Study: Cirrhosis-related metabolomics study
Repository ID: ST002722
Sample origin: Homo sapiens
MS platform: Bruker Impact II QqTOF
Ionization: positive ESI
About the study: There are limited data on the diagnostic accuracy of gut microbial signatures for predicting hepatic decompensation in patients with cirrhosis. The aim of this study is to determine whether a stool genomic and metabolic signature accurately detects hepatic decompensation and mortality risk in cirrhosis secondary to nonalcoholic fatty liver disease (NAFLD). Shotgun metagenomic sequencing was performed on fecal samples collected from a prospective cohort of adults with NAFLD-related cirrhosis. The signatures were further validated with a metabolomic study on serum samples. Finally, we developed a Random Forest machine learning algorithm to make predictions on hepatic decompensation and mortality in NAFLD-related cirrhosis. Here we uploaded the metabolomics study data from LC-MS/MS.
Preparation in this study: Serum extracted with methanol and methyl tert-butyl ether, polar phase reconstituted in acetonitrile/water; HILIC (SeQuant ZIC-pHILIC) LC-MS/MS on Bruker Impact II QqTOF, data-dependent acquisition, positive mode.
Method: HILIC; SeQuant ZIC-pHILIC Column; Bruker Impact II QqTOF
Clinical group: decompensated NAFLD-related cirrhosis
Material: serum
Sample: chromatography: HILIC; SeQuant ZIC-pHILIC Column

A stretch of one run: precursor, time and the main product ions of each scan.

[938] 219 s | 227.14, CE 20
| m/z | rel. int. |
|---|---|
| 67.06 | 251 |
| 69.07 | 165 |
| 79.06 | 213 |
| 81.07 | 665 |
| 83.09 | 172 |
| 95.09 | 999 |
| 123.09 | 830 |
| 151.08 | 243 |
| 227.13 | 290 |

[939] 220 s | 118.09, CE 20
| m/z | rel. int. |
|---|---|
| 72.08 | 999 |

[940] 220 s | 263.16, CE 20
| m/z | rel. int. |
|---|---|
| 79.06 | 112 |
| 81.07 | 176 |
| 95.09 | 441 |
| 105.07 | 116 |
| 113.06 | 65 |
| 123.09 | 999 |
| 124.09 | 78 |
| 141.10 | 124 |
| 151.08 | 301 |
| 152.08 | 109 |
| 169.09 | 186 |
| 187.10 | 132 |
| 227.13 | 164 |
| 232.03 | 90 |

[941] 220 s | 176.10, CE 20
| m/z | rel. int. |
|---|---|
| 71.05 | 254 |
| 95.05 | 227 |
| 100.08 | 999 |
| 113.06 | 438 |
| 114.10 | 684 |
| 118.07 | 152 |
| 132.08 | 139 |
| 141.06 | 268 |

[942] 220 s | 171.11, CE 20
| m/z | rel. int. |
|---|---|
| 67.06 | 265 |
| 79.06 | 382 |
| 81.07 | 336 |
| 87.05 | 245 |
| 93.07 | 285 |
| 100.08 | 999 |
| 107.09 | 340 |
| 109.07 | 349 |
| 125.10 | 231 |
| 135.09 | 321 |
| 153.10 | 185 |

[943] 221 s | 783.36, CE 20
| m/z | rel. int. |
|---|---|
| 85.07 | 177 |
| 87.05 | 220 |
| 89.06 | 999 |
| 101.10 | 200 |
| 103.08 | 553 |
| 115.12 | 250 |
| 117.10 | 182 |
| 129.10 | 180 |
| 133.09 | 814 |
| 147.11 | 497 |
| 161.12 | 209 |
| 177.12 | 284 |
| 184.08 | 319 |
| 191.13 | 459 |

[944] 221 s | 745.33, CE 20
| m/z | rel. int. |
|---|---|
| 87.05 | 224 |
| 87.08 | 174 |
| 89.06 | 999 |
| 101.06 | 258 |
| 103.08 | 675 |
| 115.12 | 195 |
| 117.09 | 186 |
| 133.09 | 894 |
| 147.11 | 424 |
| 161.12 | 183 |
| 177.12 | 314 |
| 191.13 | 310 |
| 205.15 | 179 |

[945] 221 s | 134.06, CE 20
| m/z | rel. int. |
|---|---|
| 86.10 | 999 |

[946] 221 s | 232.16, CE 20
| m/z | rel. int. |
|---|---|
| 91.06 | 142 |
| 93.07 | 338 |
| 107.09 | 184 |
| 110.06 | 520 |
| 130.06 | 135 |
| 135.09 | 277 |
| 152.08 | 999 |
| 153.10 | 182 |
| 163.08 | 169 |
| 177.10 | 207 |
| 181.09 | 197 |
| 199.10 | 321 |
| 214.15 | 150 |
| 232.03 | 125 |

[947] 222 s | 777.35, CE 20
| m/z | rel. int. |
|---|---|
| 87.05 | 172 |
| 87.08 | 293 |
| 89.06 | 999 |
| 101.10 | 199 |
| 103.08 | 551 |
| 117.09 | 226 |
| 129.10 | 164 |
| 133.09 | 521 |
| 147.11 | 424 |
| 159.14 | 212 |
| 177.12 | 207 |
| 191.13 | 319 |
| 205.15 | 188 |

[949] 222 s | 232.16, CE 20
| m/z | rel. int. |
|---|---|
| 85.03 | 134 |
| 91.06 | 123 |
| 93.07 | 285 |
| 110.06 | 378 |
| 117.07 | 111 |
| 130.05 | 101 |
| 130.07 | 123 |
| 135.09 | 255 |
| 152.08 | 999 |
| 153.10 | 201 |
| 177.10 | 190 |
| 181.09 | 141 |
| 199.10 | 290 |
| 214.15 | 198 |

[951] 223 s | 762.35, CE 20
| m/z | rel. int. |
|---|---|
| 87.05 | 197 |
| 87.08 | 174 |
| 89.06 | 999 |
| 103.08 | 591 |
| 129.09 | 184 |
| 131.11 | 171 |
| 133.09 | 551 |
| 147.11 | 326 |
| 159.14 | 173 |
| 177.12 | 214 |
| 184.08 | 158 |
| 191.13 | 232 |
| 416.32 | 223 |
| 760.59 | 167 |

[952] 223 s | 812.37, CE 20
| m/z | rel. int. |
|---|---|
| 73.07 | 246 |
| 87.08 | 215 |
| 89.06 | 999 |
| 101.06 | 287 |
| 103.08 | 533 |
| 133.09 | 637 |
| 147.11 | 478 |
| 177.12 | 388 |
| 191.13 | 285 |
| 205.15 | 283 |

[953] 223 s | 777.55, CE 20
| m/z | rel. int. |
|---|---|
| 73.07 | 175 |
| 87.05 | 227 |
| 87.08 | 267 |
| 89.06 | 999 |
| 101.06 | 180 |
| 103.08 | 372 |
| 115.12 | 198 |
| 133.09 | 723 |
| 147.11 | 436 |
| 177.12 | 225 |
| 191.14 | 203 |
| 235.16 | 145 |
| 777.55 | 150 |

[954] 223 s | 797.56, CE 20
| m/z | rel. int. |
|---|---|
| 87.05 | 220 |
| 87.08 | 191 |
| 89.06 | 999 |
| 101.10 | 187 |
| 103.08 | 604 |
| 117.10 | 187 |
| 131.11 | 184 |
| 133.09 | 657 |
| 145.13 | 183 |
| 147.11 | 244 |
| 161.12 | 169 |
| 177.12 | 214 |
| 191.13 | 267 |
| 205.15 | 198 |

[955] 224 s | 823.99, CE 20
| m/z | rel. int. |
|---|---|
| 87.05 | 341 |
| 87.08 | 281 |
| 89.06 | 999 |
| 101.06 | 249 |
| 101.10 | 256 |
| 103.08 | 659 |
| 131.11 | 368 |
| 133.09 | 750 |
| 147.11 | 501 |
| 177.12 | 259 |
| 191.13 | 356 |
| 205.15 | 329 |
| 549.49 | 958 |
| 550.50 | 340 |

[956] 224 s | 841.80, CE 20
| m/z | rel. int. |
|---|---|
| 87.08 | 295 |
| 89.06 | 999 |
| 103.08 | 540 |
| 129.10 | 214 |
| 133.09 | 736 |
| 147.11 | 390 |
| 161.12 | 218 |
| 177.12 | 403 |
| 191.13 | 268 |

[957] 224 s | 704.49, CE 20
| m/z | rel. int. |
|---|---|
| 73.07 | 153 |
| 87.05 | 155 |
| 87.08 | 183 |
| 89.06 | 999 |
| 101.06 | 208 |
| 101.10 | 160 |
| 103.08 | 481 |
| 133.09 | 677 |
| 147.11 | 316 |
| 177.12 | 218 |
| 191.13 | 295 |

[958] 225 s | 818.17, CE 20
| m/z | rel. int. |
|---|---|
| 85.07 | 162 |
| 87.08 | 340 |
| 89.06 | 999 |
| 101.06 | 182 |
| 101.10 | 204 |
| 103.08 | 330 |
| 133.09 | 450 |
| 145.13 | 225 |
| 147.11 | 419 |
| 159.14 | 167 |
| 177.12 | 235 |
| 191.13 | 164 |
| 205.15 | 203 |
| 818.38 | 165 |

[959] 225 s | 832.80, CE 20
| m/z | rel. int. |
|---|---|
| 87.08 | 327 |
| 89.06 | 999 |
| 101.06 | 191 |
| 103.08 | 606 |
| 129.10 | 240 |
| 133.09 | 559 |
| 147.11 | 418 |
| 177.12 | 208 |
| 191.13 | 241 |
| 575.51 | 265 |
| 577.53 | 193 |

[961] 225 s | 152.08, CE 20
| m/z | rel. int. |
|---|---|
| 65.04 | 142 |
| 67.06 | 110 |
| 79.06 | 122 |
| 81.07 | 152 |
| 93.07 | 141 |
| 100.08 | 149 |
| 109.08 | 403 |
| 110.06 | 999 |
| 111.05 | 220 |
| 111.07 | 101 |
| 123.09 | 131 |
| 128.08 | 201 |
| 135.09 | 100 |
| 152.08 | 534 |

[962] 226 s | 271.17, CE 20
| m/z | rel. int. |
|---|---|
| 81.07 | 115 |
| 84.05 | 456 |
| 97.11 | 142 |
| 100.08 | 180 |
| 101.07 | 219 |
| 125.10 | 208 |
| 129.07 | 191 |
| 130.05 | 999 |
| 147.08 | 307 |

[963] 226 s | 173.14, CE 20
| m/z | rel. int. |
|---|---|
| 67.06 | 117 |
| 72.08 | 117 |
| 87.05 | 99 |
| 100.08 | 999 |
| 107.09 | 100 |
| 109.07 | 99 |
| 113.06 | 140 |
| 114.10 | 313 |
| 131.12 | 161 |

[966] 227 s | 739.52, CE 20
| m/z | rel. int. |
|---|---|
| 73.07 | 164 |
| 85.07 | 156 |
| 87.05 | 125 |
| 87.08 | 191 |
| 89.06 | 999 |
| 103.08 | 461 |
| 115.12 | 134 |
| 129.10 | 128 |
| 133.09 | 618 |
| 147.11 | 520 |
| 177.12 | 255 |
| 191.13 | 215 |
| 205.15 | 140 |

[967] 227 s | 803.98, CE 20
| m/z | rel. int. |
|---|---|
| 87.05 | 193 |
| 87.08 | 182 |
| 89.06 | 999 |
| 101.06 | 310 |
| 101.10 | 191 |
| 103.08 | 372 |
| 117.10 | 200 |
| 129.10 | 165 |
| 133.09 | 688 |
| 145.13 | 156 |
| 147.11 | 275 |
| 177.12 | 332 |
| 191.13 | 280 |
| 205.15 | 155 |

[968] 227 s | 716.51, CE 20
| m/z | rel. int. |
|---|---|
| 87.05 | 116 |
| 87.08 | 150 |
| 89.06 | 999 |
| 101.06 | 126 |
| 101.10 | 136 |
| 103.08 | 445 |
| 117.10 | 137 |
| 133.09 | 634 |
| 145.13 | 140 |
| 147.11 | 380 |
| 177.12 | 201 |
| 191.13 | 302 |

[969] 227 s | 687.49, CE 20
| m/z | rel. int. |
|---|---|
| 89.06 | 999 |
| 103.08 | 425 |
| 133.09 | 638 |
| 147.11 | 361 |
| 191.13 | 201 |

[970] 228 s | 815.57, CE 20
| m/z | rel. int. |
|---|---|
| 87.09 | 206 |
| 89.06 | 999 |
| 101.06 | 171 |
| 101.10 | 156 |
| 103.08 | 510 |
| 117.10 | 169 |
| 131.11 | 179 |
| 133.09 | 664 |
| 147.11 | 328 |
| 177.12 | 267 |
| 191.13 | 205 |
| 583.26 | 176 |
| 815.58 | 161 |

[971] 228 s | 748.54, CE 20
| m/z | rel. int. |
|---|---|
| 87.05 | 270 |
| 89.06 | 999 |
| 103.08 | 423 |
| 115.12 | 159 |
| 117.10 | 160 |
| 129.10 | 175 |
| 131.11 | 216 |
| 133.09 | 766 |
| 145.13 | 130 |
| 147.11 | 412 |
| 177.12 | 257 |
| 191.13 | 320 |
| 205.15 | 154 |
| 235.16 | 136 |

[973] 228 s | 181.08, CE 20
| m/z | rel. int. |
|---|---|
| 108.05 | 157 |
| 110.08 | 182 |
| 124.06 | 158 |
| 138.07 | 344 |
| 181.08 | 999 |

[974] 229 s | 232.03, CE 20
| m/z | rel. int. |
|---|---|
| 79.06 | 89 |
| 85.03 | 174 |
| 93.07 | 288 |
| 107.09 | 93 |
| 110.06 | 699 |
| 135.09 | 210 |
| 152.08 | 999 |
| 153.10 | 127 |
| 163.08 | 149 |
| 177.10 | 145 |
| 181.09 | 149 |
| 199.10 | 261 |
| 214.15 | 210 |
| 232.03 | 99 |

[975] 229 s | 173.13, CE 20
| m/z | rel. int. |
|---|---|
| 71.05 | 71 |
| 72.05 | 64 |
| 72.08 | 160 |
| 95.05 | 60 |
| 100.08 | 999 |
| 113.06 | 63 |
| 114.10 | 354 |
| 131.12 | 202 |
| 153.10 | 63 |

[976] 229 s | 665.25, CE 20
| m/z | rel. int. |
|---|---|
| 87.05 | 127 |
| 89.06 | 593 |
| 103.08 | 197 |
| 133.09 | 390 |
| 147.11 | 144 |
| 152.08 | 145 |
| 315.14 | 596 |
| 333.12 | 197 |
| 443.15 | 305 |
| 461.16 | 278 |
| 529.22 | 305 |
| 530.20 | 147 |
| 647.25 | 274 |
| 665.26 | 999 |

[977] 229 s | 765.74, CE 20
| m/z | rel. int. |
|---|---|
| 87.05 | 169 |
| 87.08 | 160 |
| 89.06 | 999 |
| 101.06 | 180 |
| 101.10 | 157 |
| 103.08 | 464 |
| 115.12 | 131 |
| 117.10 | 151 |
| 131.11 | 141 |
| 133.09 | 636 |
| 147.11 | 360 |
| 161.12 | 155 |
| 177.12 | 239 |
| 191.14 | 254 |

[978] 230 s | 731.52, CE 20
| m/z | rel. int. |
|---|---|
| 73.07 | 196 |
| 87.05 | 251 |
| 87.08 | 182 |
| 89.06 | 999 |
| 101.10 | 185 |
| 103.08 | 578 |
| 133.09 | 622 |
| 147.11 | 529 |
| 159.14 | 166 |
| 177.12 | 255 |
| 191.13 | 325 |
| 205.15 | 178 |

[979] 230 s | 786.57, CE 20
| m/z | rel. int. |
|---|---|
| 87.05 | 195 |
| 87.09 | 210 |
| 89.06 | 999 |
| 101.06 | 274 |
| 103.08 | 565 |
| 129.10 | 210 |
| 133.09 | 965 |
| 147.11 | 525 |
| 161.12 | 195 |
| 177.12 | 236 |
| 184.08 | 294 |
| 191.13 | 307 |
| 784.60 | 235 |
| 786.61 | 322 |

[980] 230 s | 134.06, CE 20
| m/z | rel. int. |
|---|---|
| 79.06 | 492 |
| 86.10 | 385 |
| 106.07 | 693 |
| 134.07 | 999 |

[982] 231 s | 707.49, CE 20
| m/z | rel. int. |
|---|---|
| 87.08 | 170 |
| 89.06 | 999 |
| 101.06 | 163 |
| 103.08 | 439 |
| 117.10 | 144 |
| 133.09 | 625 |
| 147.11 | 366 |
| 177.12 | 181 |
| 191.13 | 203 |

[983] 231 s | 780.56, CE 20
| m/z | rel. int. |
|---|---|
| 73.03 | 192 |
| 87.05 | 186 |
| 87.08 | 230 |
| 89.06 | 999 |
| 101.06 | 225 |
| 101.10 | 174 |
| 103.08 | 585 |
| 133.09 | 932 |
| 145.13 | 164 |
| 147.11 | 533 |
| 161.12 | 313 |
| 177.12 | 269 |
| 184.08 | 229 |
| 191.13 | 267 |

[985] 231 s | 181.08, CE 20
| m/z | rel. int. |
|---|---|
| 67.03 | 84 |
| 69.05 | 71 |
| 83.06 | 72 |
| 93.07 | 38 |
| 96.06 | 45 |
| 105.04 | 43 |
| 108.06 | 52 |
| 110.08 | 84 |
| 124.06 | 104 |
| 135.07 | 40 |
| 137.09 | 58 |
| 138.07 | 313 |
| 163.07 | 70 |
| 181.08 | 999 |

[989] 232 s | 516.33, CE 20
| m/z | rel. int. |
|---|---|
| 81.07 | 275 |
| 93.07 | 300 |
| 95.09 | 369 |
| 109.11 | 600 |
| 119.09 | 280 |
| 127.12 | 394 |
| 135.12 | 328 |
| 147.12 | 287 |
| 149.14 | 509 |
| 269.23 | 451 |
| 287.24 | 566 |
| 289.26 | 999 |

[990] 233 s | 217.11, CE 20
| m/z | rel. int. |
|---|---|
| 69.07 | 616 |
| 93.07 | 999 |
| 135.09 | 747 |

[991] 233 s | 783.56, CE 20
| m/z | rel. int. |
|---|---|
| 87.05 | 270 |
| 87.08 | 246 |
| 89.06 | 999 |
| 101.10 | 199 |
| 103.08 | 521 |
| 117.10 | 165 |
| 131.11 | 233 |
| 133.09 | 766 |
| 147.11 | 576 |
| 159.14 | 189 |
| 177.12 | 293 |
| 184.08 | 523 |
| 191.13 | 301 |
| 783.59 | 239 |

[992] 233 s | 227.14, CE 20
| m/z | rel. int. |
|---|---|
| 67.06 | 280 |
| 79.06 | 210 |
| 81.07 | 230 |
| 83.09 | 245 |
| 95.09 | 974 |
| 97.11 | 229 |
| 109.11 | 421 |
| 123.09 | 999 |
| 151.08 | 247 |

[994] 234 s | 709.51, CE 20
| m/z | rel. int. |
|---|---|
| 73.07 | 157 |
| 87.05 | 159 |
| 87.08 | 272 |
| 89.06 | 999 |
| 101.06 | 242 |
| 103.08 | 504 |
| 115.12 | 175 |
| 117.10 | 192 |
| 133.09 | 874 |
| 147.11 | 555 |
| 161.12 | 154 |
| 177.12 | 297 |
| 191.13 | 274 |
| 205.15 | 164 |

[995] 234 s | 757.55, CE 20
| m/z | rel. int. |
|---|---|
| 73.07 | 154 |
| 87.08 | 143 |
| 89.06 | 999 |
| 101.06 | 182 |
| 101.10 | 212 |
| 103.08 | 591 |
| 133.09 | 790 |
| 145.13 | 146 |
| 147.11 | 398 |
| 159.14 | 147 |
| 177.12 | 240 |
| 184.08 | 812 |
| 191.13 | 287 |
| 249.18 | 149 |

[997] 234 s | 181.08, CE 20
| m/z | rel. int. |
|---|---|
| 67.03 | 151 |
| 69.05 | 118 |
| 83.06 | 98 |
| 96.06 | 85 |
| 108.06 | 114 |
| 110.08 | 200 |
| 113.04 | 37 |
| 122.06 | 62 |
| 124.05 | 136 |
| 135.07 | 65 |
| 137.09 | 117 |
| 138.07 | 399 |
| 163.07 | 95 |
| 181.08 | 999 |

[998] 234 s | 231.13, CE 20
| m/z | rel. int. |
|---|---|
| 85.03 | 338 |
| 91.06 | 183 |
| 93.07 | 559 |
| 107.09 | 179 |
| 110.06 | 548 |
| 117.08 | 271 |
| 135.09 | 598 |
| 152.08 | 999 |
| 153.10 | 305 |
| 163.08 | 220 |
| 177.10 | 226 |
| 181.09 | 280 |
| 199.10 | 731 |
| 214.15 | 210 |

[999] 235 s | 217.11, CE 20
| m/z | rel. int. |
|---|---|
| 79.06 | 788 |
| 85.03 | 500 |
| 93.07 | 999 |
| 135.09 | 940 |

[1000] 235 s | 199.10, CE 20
| m/z | rel. int. |
|---|---|
| 91.06 | 634 |
| 93.07 | 980 |
| 135.09 | 999 |

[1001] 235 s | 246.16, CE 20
| m/z | rel. int. |
|---|---|
| 81.07 | 278 |
| 95.05 | 239 |
| 95.09 | 532 |
| 110.06 | 235 |
| 123.09 | 999 |
| 134.07 | 462 |
| 149.10 | 319 |
| 151.08 | 343 |
| 152.08 | 596 |
| 159.09 | 282 |
| 177.10 | 794 |
| 195.11 | 469 |
| 213.12 | 553 |
| 232.03 | 389 |

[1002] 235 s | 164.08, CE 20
| m/z | rel. int. |
|---|---|
| 100.08 | 999 |

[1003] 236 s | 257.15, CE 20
| m/z | rel. int. |
|---|---|
| 83.09 | 345 |
| 84.05 | 304 |
| 130.05 | 999 |
| 147.08 | 299 |

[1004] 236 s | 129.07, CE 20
| m/z | rel. int. |
|---|---|
| 86.10 | 999 |

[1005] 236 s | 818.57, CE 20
| m/z | rel. int. |
|---|---|
| 73.03 | 163 |
| 89.06 | 999 |
| 101.06 | 187 |
| 101.10 | 206 |
| 103.08 | 623 |
| 117.09 | 188 |
| 129.10 | 215 |
| 131.11 | 248 |
| 133.09 | 751 |
| 147.11 | 358 |
| 177.12 | 351 |
| 191.13 | 249 |

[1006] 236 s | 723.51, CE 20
| m/z | rel. int. |
|---|---|
| 87.05 | 151 |
| 87.09 | 146 |
| 89.06 | 999 |
| 101.06 | 154 |
| 103.08 | 500 |
| 115.12 | 200 |
| 117.10 | 169 |
| 129.10 | 177 |
| 133.09 | 635 |
| 147.11 | 413 |
| 159.14 | 163 |
| 161.12 | 157 |
| 177.12 | 333 |
| 191.13 | 255 |

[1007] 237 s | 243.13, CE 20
| m/z | rel. int. |
|---|---|
| 79.06 | 133 |
| 81.07 | 342 |
| 85.03 | 170 |
| 93.07 | 96 |
| 95.09 | 501 |
| 101.03 | 91 |
| 105.07 | 141 |
| 113.06 | 105 |
| 123.09 | 999 |
| 141.10 | 154 |
| 151.08 | 335 |
| 169.09 | 266 |
| 187.10 | 152 |
| 227.13 | 172 |

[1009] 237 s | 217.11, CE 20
| m/z | rel. int. |
|---|---|
| 69.07 | 333 |
| 85.03 | 518 |
| 91.06 | 374 |
| 93.07 | 999 |
| 117.07 | 368 |
| 121.07 | 380 |
| 135.09 | 662 |
| 163.08 | 783 |

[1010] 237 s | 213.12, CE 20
| m/z | rel. int. |
|---|---|
| 89.06 | 274 |
| 91.06 | 335 |
| 93.07 | 268 |
| 107.09 | 310 |
| 117.07 | 246 |
| 131.09 | 274 |
| 149.10 | 347 |
| 170.08 | 291 |
| 177.10 | 999 |

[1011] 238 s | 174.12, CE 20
| m/z | rel. int. |
|---|---|
| 72.08 | 87 |
| 100.08 | 999 |
| 101.08 | 48 |
| 113.07 | 42 |
| 114.10 | 118 |
| 131.12 | 68 |

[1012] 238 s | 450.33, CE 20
| m/z | rel. int. |
|---|---|
| 76.04 | 86 |
| 158.08 | 86 |
| 227.13 | 90 |
| 229.15 | 204 |
| 339.28 | 145 |
| 397.23 | 71 |
| 414.31 | 999 |
| 415.24 | 79 |
| 415.31 | 387 |
| 416.32 | 89 |
| 432.32 | 387 |
| 433.32 | 143 |
| 450.33 | 104 |

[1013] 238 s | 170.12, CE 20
| m/z | rel. int. |
|---|---|
| 67.06 | 633 |
| 79.06 | 831 |
| 81.07 | 659 |
| 93.07 | 821 |
| 95.09 | 716 |
| 100.08 | 775 |
| 107.09 | 953 |
| 114.10 | 999 |
| 123.10 | 878 |

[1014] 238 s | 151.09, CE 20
| m/z | rel. int. |
|---|---|
| 65.04 | 367 |
| 93.07 | 257 |
| 110.06 | 999 |

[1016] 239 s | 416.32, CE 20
| m/z | rel. int. |
|---|---|
| 76.04 | 699 |
| 103.04 | 200 |
| 119.09 | 474 |
| 181.08 | 192 |
| 323.28 | 294 |
| 341.29 | 243 |
| 416.32 | 999 |

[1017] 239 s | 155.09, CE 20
| m/z | rel. int. |
|---|---|
| 70.07 | 166 |
| 82.07 | 355 |
| 93.07 | 116 |
| 100.08 | 276 |
| 109.08 | 999 |
| 128.08 | 589 |

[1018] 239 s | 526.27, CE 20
| m/z | rel. int. |
|---|---|
| 287.21 | 572 |
| 463.24 | 999 |
| 464.25 | 286 |

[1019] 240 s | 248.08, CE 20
| m/z | rel. int. |
|---|---|
| 95.05 | 268 |
| 107.09 | 234 |
| 117.07 | 213 |
| 131.09 | 285 |
| 134.07 | 867 |
| 137.06 | 211 |
| 149.10 | 379 |
| 152.08 | 376 |
| 159.09 | 314 |
| 177.10 | 999 |
| 178.10 | 171 |
| 195.11 | 550 |
| 213.12 | 521 |
| 232.03 | 186 |

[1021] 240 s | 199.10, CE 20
| m/z | rel. int. |
|---|---|
| 79.06 | 348 |
| 91.06 | 245 |
| 93.07 | 999 |
| 107.05 | 171 |
| 107.09 | 249 |
| 117.07 | 218 |
| 121.07 | 185 |
| 135.09 | 710 |
| 153.10 | 205 |
| 163.08 | 403 |
| 199.10 | 165 |

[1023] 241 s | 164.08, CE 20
| m/z | rel. int. |
|---|---|
| 100.08 | 999 |
| 101.08 | 86 |
| 107.05 | 75 |

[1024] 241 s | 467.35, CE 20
| m/z | rel. int. |
|---|---|
| 135.12 | 100 |
| 195.14 | 112 |
| 339.27 | 152 |
| 414.31 | 999 |
| 415.31 | 247 |
| 432.32 | 584 |
| 433.33 | 137 |
| 450.33 | 222 |
| 451.34 | 95 |

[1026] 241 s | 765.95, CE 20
| m/z | rel. int. |
|---|---|
| 73.07 | 163 |
| 87.05 | 147 |
| 87.08 | 168 |
| 89.06 | 999 |
| 101.06 | 205 |
| 101.10 | 155 |
| 103.08 | 518 |
| 133.09 | 619 |
| 147.11 | 423 |
| 159.14 | 172 |
| 161.12 | 159 |
| 177.12 | 291 |
| 191.13 | 220 |
| 205.15 | 162 |

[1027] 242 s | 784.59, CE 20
| m/z | rel. int. |
|---|---|
| 73.07 | 144 |
| 87.05 | 171 |
| 87.08 | 262 |
| 89.06 | 999 |
| 103.08 | 349 |
| 129.10 | 158 |
| 133.09 | 774 |
| 145.13 | 164 |
| 147.11 | 373 |
| 177.12 | 304 |
| 184.08 | 770 |
| 191.13 | 204 |
| 782.58 | 595 |
| 784.60 | 659 |

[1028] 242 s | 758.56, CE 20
| m/z | rel. int. |
|---|---|
| 73.03 | 71 |
| 85.07 | 75 |
| 87.08 | 87 |
| 89.06 | 510 |
| 101.06 | 98 |
| 103.08 | 287 |
| 129.10 | 96 |
| 133.09 | 345 |
| 147.11 | 151 |
| 177.12 | 191 |
| 184.08 | 813 |
| 191.13 | 139 |
| 416.33 | 77 |
| 758.58 | 999 |

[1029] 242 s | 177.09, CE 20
| m/z | rel. int. |
|---|---|
| 118.07 | 367 |
| 132.08 | 999 |

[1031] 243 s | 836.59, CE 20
| m/z | rel. int. |
|---|---|
| 87.08 | 177 |
| 89.06 | 999 |
| 101.06 | 196 |
| 101.10 | 171 |
| 103.08 | 388 |
| 131.11 | 173 |
| 133.09 | 830 |
| 147.11 | 520 |
| 159.14 | 166 |
| 177.12 | 260 |
| 205.15 | 162 |
| 577.53 | 236 |
| 836.59 | 163 |

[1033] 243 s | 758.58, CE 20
| m/z | rel. int. |
|---|---|
| 89.06 | 387 |
| 101.10 | 65 |
| 103.08 | 228 |
| 117.10 | 78 |
| 131.11 | 80 |
| 133.09 | 307 |
| 145.13 | 72 |
| 147.11 | 208 |
| 177.12 | 125 |
| 184.08 | 694 |
| 191.13 | 110 |
| 235.16 | 64 |
| 756.56 | 84 |
| 758.58 | 999 |

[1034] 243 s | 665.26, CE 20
| m/z | rel. int. |
|---|---|
| 89.06 | 545 |
| 103.08 | 185 |
| 133.09 | 274 |
| 147.11 | 172 |
| 315.11 | 167 |
| 315.14 | 484 |
| 316.14 | 122 |
| 333.12 | 193 |
| 443.15 | 324 |
| 461.16 | 280 |
| 529.21 | 202 |
| 587.22 | 162 |
| 647.24 | 175 |
| 665.26 | 999 |

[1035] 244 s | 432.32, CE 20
| m/z | rel. int. |
|---|---|
| 76.04 | 293 |
| 119.09 | 999 |
| 135.08 | 361 |
| 181.08 | 413 |
| 229.15 | 346 |
| 339.28 | 181 |
| 414.31 | 775 |
| 415.22 | 378 |
| 415.31 | 187 |
| 416.33 | 207 |

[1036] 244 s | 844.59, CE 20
| m/z | rel. int. |
|---|---|
| 87.05 | 181 |
| 87.08 | 309 |
| 89.06 | 999 |
| 101.10 | 202 |
| 103.08 | 483 |
| 115.12 | 171 |
| 117.10 | 167 |
| 131.11 | 245 |
| 133.09 | 721 |
| 147.11 | 332 |
| 177.12 | 220 |
| 191.13 | 332 |
| 205.15 | 168 |

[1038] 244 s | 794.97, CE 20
| m/z | rel. int. |
|---|---|
| 87.05 | 204 |
| 89.06 | 999 |
| 101.10 | 158 |
| 103.08 | 578 |
| 115.12 | 230 |
| 117.10 | 199 |
| 129.10 | 266 |
| 133.09 | 875 |
| 145.13 | 177 |
| 147.11 | 484 |
| 159.14 | 163 |
| 177.12 | 341 |
| 191.13 | 249 |
| 794.76 | 146 |

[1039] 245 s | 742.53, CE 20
| m/z | rel. int. |
|---|---|
| 87.05 | 181 |
| 87.08 | 165 |
| 89.06 | 999 |
| 101.06 | 227 |
| 101.10 | 121 |
| 103.08 | 463 |
| 115.12 | 108 |
| 133.09 | 523 |
| 147.11 | 301 |
| 159.14 | 128 |
| 177.12 | 209 |
| 191.13 | 216 |
| 205.15 | 171 |
| 416.32 | 147 |

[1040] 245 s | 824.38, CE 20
| m/z | rel. int. |
|---|---|
| 85.07 | 192 |
| 87.08 | 275 |
| 89.06 | 999 |
| 103.08 | 432 |
| 115.12 | 146 |
| 117.10 | 217 |
| 133.09 | 507 |
| 145.13 | 204 |
| 147.11 | 424 |
| 159.14 | 171 |
| 177.12 | 150 |
| 191.13 | 313 |
| 205.15 | 165 |
| 549.50 | 282 |

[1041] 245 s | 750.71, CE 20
| m/z | rel. int. |
|---|---|
| 87.05 | 193 |
| 89.06 | 999 |
| 101.06 | 212 |
| 101.10 | 183 |
| 103.08 | 557 |
| 115.12 | 171 |
| 133.09 | 835 |
| 145.13 | 221 |
| 147.11 | 361 |
| 177.12 | 256 |
| 191.14 | 302 |
| 205.15 | 182 |
| 301.13 | 243 |
| 748.53 | 185 |

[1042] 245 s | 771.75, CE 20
| m/z | rel. int. |
|---|---|
| 73.03 | 158 |
| 87.05 | 200 |
| 87.08 | 226 |
| 89.06 | 999 |
| 101.06 | 123 |
| 101.10 | 149 |
| 103.08 | 520 |
| 117.10 | 175 |
| 133.09 | 678 |
| 147.11 | 396 |
| 159.14 | 183 |
| 161.12 | 146 |
| 177.12 | 283 |
| 191.13 | 239 |

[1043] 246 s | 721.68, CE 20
| m/z | rel. int. |
|---|---|
| 87.05 | 146 |
| 87.08 | 171 |
| 89.06 | 999 |
| 101.06 | 162 |
| 101.10 | 131 |
| 103.08 | 438 |
| 117.10 | 112 |
| 133.09 | 581 |
| 147.11 | 318 |
| 159.14 | 111 |
| 177.12 | 235 |
| 191.13 | 216 |
| 205.15 | 125 |
| 249.18 | 115 |

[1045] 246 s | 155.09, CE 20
| m/z | rel. int. |
|---|---|
| 67.03 | 90 |
| 70.07 | 122 |
| 82.07 | 224 |
| 93.07 | 81 |
| 100.08 | 361 |
| 109.08 | 999 |
| 110.08 | 68 |
| 128.08 | 758 |
| 155.09 | 104 |

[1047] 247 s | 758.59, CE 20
| m/z | rel. int. |
|---|---|
| 87.05 | 74 |
| 87.08 | 71 |
| 89.06 | 439 |
| 101.06 | 84 |
| 101.10 | 68 |
| 103.08 | 265 |
| 133.09 | 353 |
| 147.11 | 196 |
| 177.12 | 104 |
| 184.08 | 816 |
| 185.08 | 68 |
| 191.13 | 149 |
| 756.56 | 90 |
| 758.58 | 999 |

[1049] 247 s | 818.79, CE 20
| m/z | rel. int. |
|---|---|
| 87.05 | 166 |
| 87.08 | 194 |
| 89.06 | 999 |
| 101.06 | 202 |
| 101.10 | 181 |
| 103.08 | 399 |
| 115.12 | 166 |
| 133.09 | 682 |
| 147.11 | 428 |
| 159.14 | 194 |
| 177.12 | 238 |
| 191.13 | 296 |
| 205.15 | 253 |
| 818.58 | 241 |

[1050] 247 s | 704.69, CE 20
| m/z | rel. int. |
|---|---|
| 73.07 | 111 |
| 87.05 | 187 |
| 87.09 | 142 |
| 89.06 | 999 |
| 101.06 | 130 |
| 101.10 | 107 |
| 103.08 | 304 |
| 133.09 | 569 |
| 147.11 | 269 |
| 177.12 | 188 |
| 191.13 | 196 |
| 205.15 | 107 |

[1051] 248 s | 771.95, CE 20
| m/z | rel. int. |
|---|---|
| 87.05 | 135 |
| 87.09 | 196 |
| 89.06 | 999 |
| 101.06 | 232 |
| 103.08 | 371 |
| 117.10 | 198 |
| 133.09 | 704 |
| 145.13 | 205 |
| 147.11 | 457 |
| 177.12 | 153 |
| 191.13 | 218 |
| 205.15 | 158 |
| 771.56 | 129 |
| 771.75 | 132 |

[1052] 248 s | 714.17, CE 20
| m/z | rel. int. |
|---|---|
| 73.07 | 157 |
| 87.08 | 221 |
| 89.06 | 999 |
| 101.10 | 214 |
| 103.08 | 625 |
| 129.10 | 150 |
| 133.09 | 766 |
| 145.13 | 148 |
| 147.11 | 400 |
| 177.12 | 207 |
| 191.13 | 250 |
| 205.15 | 182 |
| 450.33 | 129 |
